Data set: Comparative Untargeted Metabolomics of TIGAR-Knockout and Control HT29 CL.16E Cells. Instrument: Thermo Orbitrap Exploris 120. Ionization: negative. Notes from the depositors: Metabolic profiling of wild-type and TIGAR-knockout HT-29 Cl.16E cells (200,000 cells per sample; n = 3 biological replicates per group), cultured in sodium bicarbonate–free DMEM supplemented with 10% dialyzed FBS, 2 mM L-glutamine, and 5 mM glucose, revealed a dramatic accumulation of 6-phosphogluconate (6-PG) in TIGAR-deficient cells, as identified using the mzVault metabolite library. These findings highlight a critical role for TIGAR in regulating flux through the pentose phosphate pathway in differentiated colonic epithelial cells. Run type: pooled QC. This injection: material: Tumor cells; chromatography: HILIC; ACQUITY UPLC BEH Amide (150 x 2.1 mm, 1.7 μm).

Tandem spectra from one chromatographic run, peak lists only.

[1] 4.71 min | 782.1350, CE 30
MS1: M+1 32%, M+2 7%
Large: 202.079,203.087
Small: 408.011,150.981,435.073,158.926,328.053,426.021,682.280,390.978,582.206

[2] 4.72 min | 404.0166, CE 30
Large: 202.079,203.086,174.947
Small: 183.077,78.959,101.025,201.071,59.014,100.040,128.035,312.811,220.882,143.045

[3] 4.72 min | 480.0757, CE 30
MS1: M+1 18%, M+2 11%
Large: 202.079,203.086
Small: 225.052,201.070,204.034,126.056,168.032,413.475,397.176,202.058

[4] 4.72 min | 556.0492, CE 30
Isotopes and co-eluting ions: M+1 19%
Large: 202.079,203.087
Small: 408.011,202.102,288.953,556.050,201.072,78.959,272.958,158.926,446.748,112.015

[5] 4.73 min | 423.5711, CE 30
Large: 202.079,203.086,78.959
Small: 134.047,201.071,141.008,89.123,60.041,62.078

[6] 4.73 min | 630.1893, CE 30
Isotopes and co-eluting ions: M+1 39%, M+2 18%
Large: 202.079,203.086
Small: 201.071,202.055,290.090,71.936,309.681,325.184,224.744

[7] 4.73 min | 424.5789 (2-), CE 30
Large: 134.047,202.079,203.086,158.925,503.104,408.011,441.146,272.957,96.970,211.001,770.194
Small: 357.988,346.054,339.079,326.042,357.090,174.981,181.072,131.035,117.038,175.959,290.969

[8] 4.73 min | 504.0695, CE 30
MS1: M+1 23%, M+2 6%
Large: 202.079,203.086,96.970
Small: 201.071,384.177,166.974,224.068,144.024,286.052,304.061,339.959

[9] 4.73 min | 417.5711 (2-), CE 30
Large: 202.079,203.086,134.047
Small: 211.002,489.092,201.070,197.094,339.077,409.123,397.014,758.218,554.644,174.979,256.586

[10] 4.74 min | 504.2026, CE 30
Large: 202.079,203.086
Small: 96.970,128.035,286.050,201.070,304.062,366.169,384.175,160.008,354.804,126.043,293.148,93.918,85.089

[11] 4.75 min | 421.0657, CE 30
Large: 202.079,203.087
Small: 421.065,96.970,80.965,202.055,201.072,408.477

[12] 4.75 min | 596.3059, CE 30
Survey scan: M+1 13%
Large: 202.079,203.086
Small: 202.102,202.055,115.057,144.144
